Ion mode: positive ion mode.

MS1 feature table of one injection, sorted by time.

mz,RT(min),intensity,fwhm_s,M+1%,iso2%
209.071,3.82,9.2e1,3,-,-
378.019,3.82,8.4e1,3,-,-
637.141,3.82,4.7e1,3,-,-
388.247,3.82,4.2e1,3,-,-
825.143,3.82,3.8e1,3,-,-
546.176,3.83,3.8e1,3,-,-
382.097,3.85,9.5e1,4,-,-
331.114,3.85,5.7e1,3,-,-
447.109,3.85,3.6e1,3,-,-
558.173,3.86,1.5e2,2,-,-
452.021,3.86,1.1e2,4,49,-
161.080,3.86,1.0e2,4,-,-
423.075,3.86,9.4e1,4,-,-
1010.030,3.86,8.0e1,2,-,-
239.064,3.86,7.8e1,3,-,-
534.988,3.86,7.1e1,3,-,-
269.058,3.86,6.5e1,4,-,-
381.106,3.86,5.1e1,3,-,-
320.142,3.86,4.5e1,2,-,-
403.112,3.87,5.4e1,6,-,-
428.169,3.89,5.6e1,3,-,-
377.151,3.90,3.7e1,4,-,-
102.013,3.94,4.2e1,8,-,-
418.162,3.96,1.2e2,3,-,-
373.114,3.96,7.0e1,4,-,-
175.038,3.96,5.1e1,4,-,-
741.195,3.96,4.5e1,4,-,-
411.078,3.97,1.5e2,3,26,-
224.066,3.97,1.4e2,3,-,-
409.101,3.97,1.4e2,3,-,-
386.114,3.97,1.4e2,3,-,-
795.206,3.97,1.4e2,2,37,-
635.140,3.97,7.0e1,3,-,-
369.109,3.97,5.2e1,3,-,-
175.041,3.97,4.4e1,4,-,-
378.018,3.97,4.4e1,2,-,-
341.132,3.98,7.2e1,4,-,-
843.296,4.00,5.4e1,3,53,-
387.193,4.01,8.1e1,3,-,-
191.034,4.01,4.5e1,4,-,-
149.097,4.01,3.8e1,3,-,-
373.123,4.02,4.6e1,4,-,-
128.951,4.04,6.6e1,12,-,-
379.089,4.05,3.9e1,3,-,-
130.968,4.08,1.1e2,59,-,-
102.014,4.08,5.9e1,17,-,-
757.193,4.09,8.8e1,5,-,-
595.152,4.12,8.6e1,4,-,-
186.958,4.12,6.8e1,31,-,-
361.141,4.13,3.9e1,3,-,-
339.105,4.14,4.8e1,3,-,-
698.607,4.14,9.4e1,4,124,-
207.064,4.15,1.3e2,3,-,-
1181.257,4.15,1.1e2,5,47,-
1375.299,4.15,7.5e1,6,-,-
1342.308,4.15,5.2e1,4,-,-
1376.277,4.15,4.8e1,4,-,-
1396.216,4.15,4.1e1,4,60,-
1341.288,4.16,4.9e1,4,-,-
861.630,4.16,3.9e1,3,-,-
351.021,4.17,8.0e1,3,-,-
161.026,4.18,5.0e1,3,-,-
192.042,4.18,3.8e1,4,-,-
209.045,4.18,3.7e1,3,-,-
1373.322,4.19,8.5e1,5,73,-
476.297,4.22,5.3e1,3,-,-
520.166,4.24,5.3e1,4,-,-
162.056,4.25,7.0e1,3,-,-
127.040,4.26,1.4e2,3,12,-
699.156,4.26,1.0e2,2,-,-
377.045,4.26,9.2e1,4,-,-
345.115,4.26,7.8e1,4,-,-
376.040,4.26,7.6e1,3,-,-
669.207,4.26,7.2e1,2,-,-
417.064,4.27,1.0e2,4,-,-
109.030,4.27,4.6e1,3,-,-
1361.306,4.30,7.7e1,4,74,-
625.164,4.32,4.1e1,4,-,-
235.619,4.34,9.6e1,2,-,-
741.195,4.35,6.0e1,4,-,-
808.128,4.35,4.4e1,3,-,-
207.065,4.35,4.1e1,11,-,-
772.239,4.36,9.3e1,3,34,-
520.318,4.38,4.5e1,2,-,-
443.287,4.40,1.0e2,3,-,-
535.983,4.43,1.5e2,3,33,34
455.024,4.43,1.1e2,4,-,-
421.005,4.43,9.9e1,5,-,-
403.116,4.43,4.9e1,2,-,-
426.066,4.43,4.6e1,4,-,-
205.042,4.44,1.0e2,4,-,-
558.177,4.44,8.7e1,2,-,-
206.050,4.44,8.6e1,3,-,-
452.025,4.44,7.8e1,3,48,-
534.988,4.44,5.7e1,4,-,-
422.011,4.44,5.3e1,3,-,-
532.984,4.44,4.0e1,3,-,-
431.100,4.44,3.7e1,5,-,-
423.058,4.45,5.7e1,4,-,-
547.131,4.45,5.6e1,4,-,-
441.171,4.46,5.4e1,2,-,-
186.956,4.49,7.0e1,12,-,-
291.095,4.51,4.9e1,4,-,-
440.104,4.54,1.2e2,3,-,-
441.112,4.54,8.2e1,3,-,-
189.127,4.55,4.9e1,3,-,-
575.160,4.57,5.4e1,5,35,-
933.236,4.57,4.1e1,4,-,-
528.050,4.59,6.4e1,3,-,-
632.072,4.60,6.3e1,4,-,-
503.177,4.64,8.4e1,4,-,-
219.101,4.68,8.4e1,3,-,-
540.232,4.68,4.8e1,4,-,-
186.960,4.69,7.3e1,11,-,-
113.964,4.71,1.3e2,62,-,-
374.137,4.71,1.0e2,3,18,-
130.009,4.71,6.1e1,25,-,-
410.029,4.71,5.0e1,3,-,-
128.953,4.74,6.9e1,47,-,-
237.111,4.74,4.9e1,3,-,-
355.114,4.78,9.5e1,4,-,-
188.111,4.79,6.1e1,4,-,-
441.120,4.79,4.8e1,4,-,-
325.103,4.79,4.6e1,6,-,-
110.018,4.80,4.2e1,10,-,-
154.986,4.83,4.2e1,3,-,-
229.975,4.85,7.5e1,11,-,-
1038.232,4.86,1.4e2,3,-,-
1079.126,4.86,1.2e2,3,-,-
738.073,4.86,9.3e1,5,-,-
426.153,4.86,8.4e1,5,-,-
1020.209,4.86,8.0e1,3,-,-
1378.308,4.86,6.2e1,3,-,-
776.067,4.86,5.2e1,4,-,-
1401.200,4.86,4.1e1,4,-,-
1421.202,4.86,3.7e1,2,-,-
1047.172,4.87,1.4e2,3,-,-
1073.130,4.87,1.3e2,4,-,-
1059.119,4.87,1.3e2,5,67,-
531.100,4.87,1.2e2,5,-,-
1021.205,4.87,1.2e2,3,-,-
665.114,4.87,1.1e2,4,-,-
1143.165,4.87,8.9e1,4,44,-
1048.162,4.87,8.7e1,4,-,-
700.614,4.87,8.4e1,3,-,-
369.092,4.87,8.1e1,3,-,-
739.075,4.87,7.8e1,5,-,-
696.139,4.87,7.6e1,3,-,-
1361.290,4.87,7.5e1,2,-,-
326.062,4.87,6.7e1,6,-,-
664.106,4.87,6.3e1,4,-,-
1383.242,4.87,6.2e1,4,-,-
559.080,4.87,5.8e1,3,-,-
1048.660,4.87,5.2e1,2,-,-
1040.216,4.87,5.1e1,3,-,-
601.041,4.87,4.6e1,4,-,-
533.117,4.87,4.2e1,3,-,-
1005.192,4.87,3.9e1,3,-,-
545.113,4.88,1.4e2,4,42,-
503.108,4.88,1.3e2,4,-,-
331.112,4.88,1.0e2,5,-,-
1413.193,4.88,1.0e2,5,-,-
547.125,4.88,1.0e2,3,-,-
1399.177,4.88,9.2e1,4,66,-
695.126,4.88,8.9e1,4,-,-
663.105,4.88,8.8e1,3,-,-
619.061,4.88,7.9e1,3,-,-
226.082,4.88,7.6e1,4,-,-
720.104,4.88,7.0e1,6,-,-
696.149,4.88,6.8e1,4,-,-
733.067,4.88,6.7e1,6,-,-
176.045,4.88,6.5e1,4,-,-
885.180,4.88,6.2e1,5,-,-
809.294,4.88,5.1e1,3,43,-
601.052,4.88,4.8e1,4,-,-
707.112,4.88,4.2e1,2,-,-
870.149,4.88,4.1e1,3,-,-
803.112,4.88,4.1e1,3,-,-
1018.183,4.88,3.8e1,3,-,-
1089.121,4.88,3.8e1,4,-,-
667.136,4.88,3.8e1,5,-,-
661.125,4.88,3.8e1,5,-,-
1429.173,4.88,3.7e1,3,-,-
513.085,4.89,1.4e2,5,-,-
395.005,4.89,1.2e2,4,-,-
327.062,4.89,6.9e1,4,-,-
655.191,4.89,4.8e1,2,-,-
147.043,4.89,4.1e1,5,-,-
413.011,4.90,7.4e1,2,-,-
412.001,4.90,7.1e1,6,-,-
589.104,4.90,5.7e1,4,-,-
394.008,4.91,8.0e1,4,-,-
440.004,4.91,4.4e1,6,-,-
441.128,4.91,1.5e2,2,-,-
351.012,4.91,6.4e1,5,-,-
825.292,4.91,4.6e1,3,-,-
469.171,4.92,5.6e1,4,-,-
251.181,4.94,5.0e1,6,-,-
372.122,4.95,1.1e2,5,-,-
396.998,4.95,8.0e1,4,-,-
885.183,4.95,3.8e1,2,-,-
739.060,4.96,9.9e1,4,-,-
699.168,4.96,9.5e1,4,-,-
397.005,4.96,8.1e1,6,-,-
527.090,4.96,7.7e1,5,-,-
1128.036,4.96,4.7e1,5,96,-
695.127,4.96,3.9e1,3,-,-
690.074,4.96,3.8e1,6,-,-
339.067,4.96,1.4e2,9,-,-
545.120,4.96,6.4e1,6,-,-
437.017,4.96,5.4e1,4,-,-
718.036,4.96,4.2e1,6,-,-
209.074,4.97,8.9e1,6,-,-
186.955,5.01,5.1e1,5,-,-
1183.261,5.02,5.2e1,4,-,-
154.988,5.03,4.4e1,14,-,-
111.983,5.04,4.0e1,5,-,-
718.241,5.04,3.7e1,5,-,-
341.130,5.05,7.9e1,3,-,-
538.212,5.05,5.7e1,4,-,-
102.015,5.06,5.5e1,12,-,-
191.036,5.06,5.3e1,4,-,-
182.189,5.07,1.2e2,5,17,-
335.059,5.10,7.5e1,3,-,-
559.191,5.10,6.2e1,2,-,-
541.177,5.10,4.4e1,3,-,-
207.137,5.10,4.1e1,5,-,-
158.002,5.11,1.1e2,4,-,-
612.094,5.12,3.8e1,4,-,-
237.109,5.18,4.6e1,5,-,-
384.145,5.19,1.0e2,4,-,-
437.048,5.19,7.6e1,4,-,-
188.111,5.19,6.8e1,4,-,-
400.138,5.19,6.6e1,4,-,-
238.093,5.20,7.0e1,4,-,-
124.114,5.20,4.1e1,4,-,-
355.101,5.23,5.2e1,3,-,-
102.016,5.25,5.8e1,7,-,-
355.095,5.25,4.9e1,4,-,-
111.982,5.25,3.9e1,16,-,-
487.117,5.29,4.8e1,4,-,-
747.302,5.32,8.8e1,5,52,-
154.989,5.32,4.5e1,7,-,-
839.304,5.33,7.6e1,5,57,-
237.109,5.34,5.8e1,4,-,-
502.159,5.39,7.9e1,4,-,-
207.068,5.40,9.6e1,4,-,-
465.084,5.40,8.7e1,5,-,-
610.202,5.41,8.7e1,4,-,-
624.209,5.41,8.1e1,4,-,-
593.162,5.43,8.4e1,5,-,-
692.088,5.43,5.0e1,5,-,-
631.129,5.43,4.3e1,5,-,-
647.097,5.50,3.7e1,7,-,-
610.199,5.51,8.2e1,4,-,-
141.960,5.51,8.2e1,51,-,-
182.975,5.55,3.8e1,4,-,-
154.990,5.59,4.9e1,19,-,-
207.064,5.73,1.5e2,7,-,-
575.155,5.73,1.3e2,4,-,-
351.104,5.73,1.1e2,6,-,-
141.960,5.73,8.8e1,11,-,-
646.081,5.73,8.5e1,6,-,-
615.146,5.73,5.7e1,6,-,-
111.983,5.73,4.4e1,24,-,-
617.127,5.73,7.4e1,5,-,-
647.097,5.73,6.3e1,7,-,-
576.171,5.73,5.3e1,8,-,-
457.202,5.74,3.7e1,4,-,-
309.227,5.78,5.1e1,8,-,-
154.988,5.78,4.0e1,8,-,-
434.065,5.88,1.1e2,7,27,-
524.120,5.88,6.8e1,6,-,-
955.200,5.88,6.3e1,4,-,-
531.033,5.88,5.8e1,6,-,-
454.076,5.88,5.8e1,7,-,-
979.168,5.88,4.8e1,3,-,-
1026.149,5.88,4.4e1,4,-,-
449.076,5.88,4.1e1,6,-,-
530.034,5.88,3.8e1,6,-,-
478.111,5.89,9.1e1,5,-,-
420.140,5.89,7.5e1,6,-,-
516.054,5.89,6.1e1,7,30,-
170.099,5.89,4.9e1,6,-,-
252.107,5.89,1.4e2,9,17,-
892.271,5.89,5.8e1,5,-,-
891.254,5.89,5.1e1,5,-,-
186.132,5.89,4.3e1,7,-,-
380.148,5.89,4.3e1,7,-,-
592.172,5.89,3.9e1,9,-,-
536.031,5.90,6.8e1,5,-,-
899.215,5.90,5.7e1,6,-,-
1009.108,5.90,3.7e1,5,-,-
502.071,5.91,8.5e1,7,-,-
535.032,5.92,4.6e1,7,-,-
474.147,5.94,6.5e1,6,-,-
369.111,5.97,1.2e2,11,-,-
102.014,6.00,6.2e1,122,-,-
154.988,6.04,5.2e1,7,-,-
610.193,6.04,4.1e1,8,-,-
141.963,6.17,8.5e1,6,12,19
575.162,6.17,1.4e2,14,-,-
154.992,6.21,4.2e1,5,-,-
154.987,6.27,4.3e1,5,-,-
141.960,6.27,7.8e1,20,-,-
143.040,6.27,3.6e1,21,-,-
544.193,6.29,6.6e1,6,-,-
597.113,6.33,4.7e1,10,-,-
525.184,6.33,1.3e2,8,30,-
596.103,6.33,6.8e1,5,-,-
191.143,6.33,6.8e1,8,12,-
597.103,6.33,4.6e1,9,-,-
112.017,6.34,4.3e1,45,-,-
111.984,6.36,4.2e1,23,-,-
559.187,6.45,3.9e1,5,-,-
154.987,6.66,5.0e1,3,-,-
454.185,6.67,6.0e1,9,24,-
335.057,6.67,3.8e1,9,-,-
102.018,6.71,5.2e1,5,-,-
130.968,6.77,1.2e2,234,10,-
128.952,6.78,1.0e2,250,-,-
154.993,6.82,4.7e1,5,-,-
158.003,6.92,1.3e2,461,-,-
169.976,6.93,3.6e1,5,-,-
111.982,6.99,3.9e1,9,-,-
111.986,7.05,4.4e1,11,-,-
163.040,7.14,3.8e1,9,-,-
154.990,7.17,4.9e1,8,-,-
141.961,7.18,7.2e1,5,-,-
102.014,7.21,5.5e1,30,-,-
186.958,7.23,1.1e2,87,-,-
182.975,7.29,3.8e1,9,-,-
111.985,7.34,4.2e1,10,-,-
154.989,7.37,5.9e1,7,-,-
186.958,7.39,1.1e2,56,-,-
154.989,7.45,4.7e1,4,-,-
141.960,7.51,8.6e1,79,-,-
143.040,7.51,3.8e1,16,-,-
154.990,7.59,5.1e1,14,-,-
182.977,7.62,4.2e1,9,-,-
111.984,7.63,4.2e1,20,-,-
130.009,7.64,8.9e1,195,-,-
102.014,7.80,4.9e1,16,-,-
141.959,7.89,7.0e1,4,-,-
335.056,7.96,5.9e1,15,-,-
482.210,7.97,1.2e2,12,35,-
317.045,7.97,5.3e1,8,-,-
519.105,7.97,5.3e1,6,23,-
518.096,7.98,8.4e1,10,-,-
154.990,8.00,4.9e1,14,-,-
182.980,8.03,4.4e1,8,-,-
317.049,8.06,5.1e1,4,-,-
335.060,8.13,3.7e1,4,-,-
111.984,8.14,4.7e1,23,-,-
154.993,8.15,4.9e1,7,-,-
102.014,8.18,4.9e1,9,-,-
228.197,8.21,6.7e1,13,-,-
663.240,8.25,4.2e1,3,-,-
661.233,8.26,1.3e2,5,-,-
663.230,8.29,4.2e1,5,44,-
662.239,8.30,7.9e1,6,-,-
130.009,8.30,8.2e1,224,-,-
662.231,8.31,7.8e1,6,-,-
182.979,8.31,4.1e1,7,-,-
186.956,8.33,1.2e2,7,13,-
661.237,8.33,9.7e1,10,-,-
154.992,8.34,4.7e1,7,-,-
102.014,8.38,4.4e1,20,-,-
182.978,8.39,4.2e1,6,-,-
141.961,8.41,8.0e1,30,13,-
228.196,8.41,4.3e1,9,-,-
662.234,8.41,4.2e1,14,-,-
661.226,8.51,5.3e1,6,-,-
111.982,8.52,5.0e1,11,-,-
186.958,8.54,1.1e2,19,-,-
154.990,8.54,5.1e1,5,-,-
661.235,8.58,5.2e1,3,-,-
154.991,8.65,4.4e1,6,-,-
111.985,8.67,3.8e1,9,-,-
102.013,8.68,3.9e1,41,-,-
169.979,8.68,3.8e1,5,-,-
141.961,8.70,8.3e1,42,-,-
139.988,8.71,3.8e1,25,-,-
159.967,8.72,4.2e1,56,-,-
154.993,8.73,4.4e1,6,-,-
182.977,8.77,4.2e1,4,-,-
186.958,8.79,1.1e2,82,-,-
154.988,8.84,4.9e1,5,-,-
154.992,8.89,4.1e1,5,-,-
677.240,8.89,3.9e1,9,-,-
121.065,8.92,1.5e2,10,10,-
425.131,8.92,8.0e1,3,35,-
487.091,8.92,5.6e1,9,-,-
795.312,8.92,4.6e1,6,60,-
455.207,8.92,4.1e1,14,-,-
267.121,8.93,1.5e2,10,21,-
405.207,8.93,1.0e2,4,-,-
281.100,8.93,7.8e1,7,-,-
489.226,8.93,5.4e1,5,-,-
366.035,8.93,4.5e1,2,-,-
